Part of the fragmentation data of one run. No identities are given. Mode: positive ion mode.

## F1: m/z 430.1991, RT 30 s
105.071|17% 413.177|100% 430.204|26%

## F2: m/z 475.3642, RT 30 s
88.113|10% 100.113|7% 376.259|89% 475.362|100%

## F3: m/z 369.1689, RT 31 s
57.068|3% 88.113|9% 102.129|7% 105.071|45% 119.048|9% 157.099|9% 185.094|6% 204.112|3% 249.116|3% 296.167|14% 309.070|2% 309.097|2% 369.167|100%

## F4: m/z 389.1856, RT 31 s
91.058|2% 93.072|2% 105.071|47% 106.075|36% 107.078|7% 121.068|8% 122.069|5% 148.073|3% 263.014|2% 269.126|6% 283.113|4% 372.227|3% 372.315|5% 389.185|100%

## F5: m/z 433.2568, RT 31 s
105.071|7% 119.087|34% 120.089|19% 135.081|13% 136.084|8% 282.142|6% 388.182|31% 416.215|100%

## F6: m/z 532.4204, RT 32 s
140.144|13% 157.171|92% 532.418|100%

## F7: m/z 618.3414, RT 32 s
129.058|10% 183.100|9% 201.114|22% 231.175|6% 255.168|5% 293.139|3% 311.159|4% 329.169|9% 383.216|2% 387.176|6% 401.216|17% 401.240|2% 409.165|2% 511.262|4% 529.280|12% 601.319|57% 618.343|100%

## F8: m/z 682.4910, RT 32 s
234.147|10% 307.237|100% 682.489|67%

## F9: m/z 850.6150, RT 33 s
376.260|13% 475.364|100% 850.612|14%

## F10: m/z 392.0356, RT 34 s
57.075|10% 85.030|28% 88.114|4% 93.067|6% 109.097|5% 121.031|5% 133.100|5% 144.104|7% 149.025|77% 150.026|44% 167.032|10% 271.944|8% 272.122|19% 292.214|11% 302.908|8% 308.198|24% 357.213|4% 357.280|6% 374.234|9% 375.253|76% 376.260|100%

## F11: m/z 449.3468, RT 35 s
74.099|12% 376.260|12% 432.201|1% 449.349|100%

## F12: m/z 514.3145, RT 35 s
83.087|2% 100.113|15% 119.087|7% 135.082|1% 281.138|2% 415.210|17% 514.316|100%

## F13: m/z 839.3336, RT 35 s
425.137|14% 453.167|46% 463.364|90% 464.368|100% 839.339|8%

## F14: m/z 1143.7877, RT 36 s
376.260|64% 393.286|96% 751.508|31% 768.535|100% 1143.788|36%

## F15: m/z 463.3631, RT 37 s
88.114|66% 376.260|18% 463.363|100%

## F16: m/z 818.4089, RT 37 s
119.085|11% 281.139|6% 387.178|24% 404.205|12% 415.211|100% 432.236|50% 818.411|41%

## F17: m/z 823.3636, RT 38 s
409.163|25% 437.193|100% 823.361|33%

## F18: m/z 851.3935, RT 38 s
437.193|100% 475.364|22% 476.365|28% 851.390|32%

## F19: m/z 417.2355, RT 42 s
88.116|7% 91.053|5% 102.130|7% 107.089|5% 117.071|6% 119.086|100% 120.089|87% 121.092|17% 121.106|6% 134.067|5% 135.083|7% 136.087|12% 137.083|8% 282.139|7% 283.152|5% 320.287|5% 357.141|5% 357.151|5% 357.160|4% 400.231|4% 400.265|5% 400.350|4%

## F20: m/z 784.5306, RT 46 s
370.296|48% 376.261|100% 392.256|28% 393.285|56% 409.286|5% 767.509|16% 784.525|34%

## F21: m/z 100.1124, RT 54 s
55.058|100% 83.088|75% 100.114|87%

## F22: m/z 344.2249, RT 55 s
88.117|5% 98.985|15% 163.077|5% 174.991|16% 215.026|6% 250.999|17% 251.048|9% 285.199|4% 309.238|4% 327.009|37% 327.079|100%

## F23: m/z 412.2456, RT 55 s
55.060|8% 83.087|14% 88.115|37% 100.114|100% 102.132|9% 273.162|8% 289.875|12% 289.951|9% 323.259|12% 325.275|18% 325.294|7% 339.221|22% 371.143|16% 394.318|14% 395.292|10%

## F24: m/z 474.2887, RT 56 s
88.114|16% 119.085|3% 129.060|1% 135.085|2% 147.064|1% 161.136|4% 211.134|4% 229.141|4% 230.249|2% 231.248|3% 329.239|1% 357.201|3% 377.327|4% 414.257|2% 415.213|5% 439.247|2% 457.243|3% 457.271|29% 457.340|4% 474.287|100%

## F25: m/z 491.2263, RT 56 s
59.062|14% 88.113|1% 100.113|6% 155.012|4% 292.191|7% 311.195|10% 337.285|23% 376.260|8% 392.269|14% 404.295|17% 430.963|3% 473.274|6% 491.233|100%

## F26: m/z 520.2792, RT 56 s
88.115|31% 102.129|2% 460.146|4% 479.131|4% 479.302|6% 479.319|4% 479.375|4% 485.331|7% 520.282|100%

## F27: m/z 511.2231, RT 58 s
119.087|5% 175.017|2% 215.047|5% 275.070|4% 293.091|2% 333.123|2% 339.291|4% 393.146|27% 424.256|1% 433.175|13% 494.213|2% 511.223|100%

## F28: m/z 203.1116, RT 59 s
82.999|82% 101.008|44% 101.951|20% 102.093|16% 121.100|4% 143.023|52% 143.056|100% 144.075|14% 151.069|19% 161.062|25% 161.090|20% 203.115|22%

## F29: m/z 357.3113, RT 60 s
59.062|58% 88.112|10% 121.061|5% 165.096|7% 213.127|4% 227.131|7% 228.127|5% 357.310|100%

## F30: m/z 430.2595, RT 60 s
88.114|100% 89.061|7% 100.112|28% 102.129|21% 151.100|6% 230.257|14% 269.265|11% 273.157|12% 333.292|45% 372.326|31% 413.228|5% 430.255|49%

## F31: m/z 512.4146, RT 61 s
89.058|5% 91.055|3% 119.092|6% 120.092|5% 133.084|4% 133.100|2% 177.113|4% 215.046|10% 275.069|4% 294.095|4% 327.200|41% 340.298|4% 393.149|7% 394.147|26% 407.248|2% 434.178|7% 452.199|5% 452.265|2% 495.230|4% 495.403|2% 495.434|4% 512.408|100%

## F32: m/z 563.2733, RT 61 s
59.061|13% 322.221|2% 457.195|3% 458.200|22% 476.201|2% 476.219|12% 476.237|2% 483.400|2% 563.277|100%

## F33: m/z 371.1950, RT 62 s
59.063|52% 81.068|5% 85.026|5% 88.116|8% 259.191|6% 268.265|100% 353.225|7% 371.192|88%

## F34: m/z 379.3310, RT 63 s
83.087|2% 84.091|1% 88.114|1% 100.113|13% 101.116|7% 123.117|6% 154.929|1% 172.943|1% 196.947|2% 214.956|11% 236.137|1% 236.163|3% 240.198|4% 256.959|5% 257.001|1% 257.026|2% 258.951|2% 258.963|4% 275.013|2% 278.150|1% 280.085|2% 292.174|2% 306.242|20% 318.997|3% 319.018|2% 319.150|1% 337.219|2% 361.217|1% 362.302|2% 379.332|100%

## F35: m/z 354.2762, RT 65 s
88.113|100% 103.075|5% 252.140|5% 337.177|5% 337.227|5% 354.274|73%

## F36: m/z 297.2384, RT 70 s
57.073|9% 149.023|100% 150.027|93% 205.077|12% 205.097|4% 206.087|12% 214.148|7% 224.104|8% 255.135|5% 261.219|7% 279.235|12% 280.165|66% 297.235|40%

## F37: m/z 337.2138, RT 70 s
59.063|100% 98.977|4% 216.950|10% 253.121|4% 256.955|5% 279.101|4% 337.218|99%

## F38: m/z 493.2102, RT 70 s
83.052|5% 88.114|3% 102.124|1% 119.085|6% 185.078|5% 215.043|3% 215.119|3% 257.058|3% 297.080|5% 339.288|6% 363.171|4% 364.158|12% 364.195|9% 373.164|1% 375.137|32% 394.310|1% 410.230|4% 415.171|13% 420.239|4% 420.251|1% 475.279|5% 476.279|13% 476.301|20% 478.318|5% 493.216|100%

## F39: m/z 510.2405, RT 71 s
119.086|5% 375.137|21% 415.164|12% 493.213|100% 510.241|10%

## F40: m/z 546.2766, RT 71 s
120.962|1% 184.076|3% 185.077|2% 207.998|10% 339.286|10% 343.196|1% 379.279|2% 405.307|1% 411.115|3% 441.239|6% 441.264|1% 451.139|1% 459.247|19% 487.238|1% 528.278|1% 528.342|2% 529.183|3% 529.208|3% 529.261|1% 529.364|3% 537.855|3% 546.276|100%

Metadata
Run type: pooled QC
Project: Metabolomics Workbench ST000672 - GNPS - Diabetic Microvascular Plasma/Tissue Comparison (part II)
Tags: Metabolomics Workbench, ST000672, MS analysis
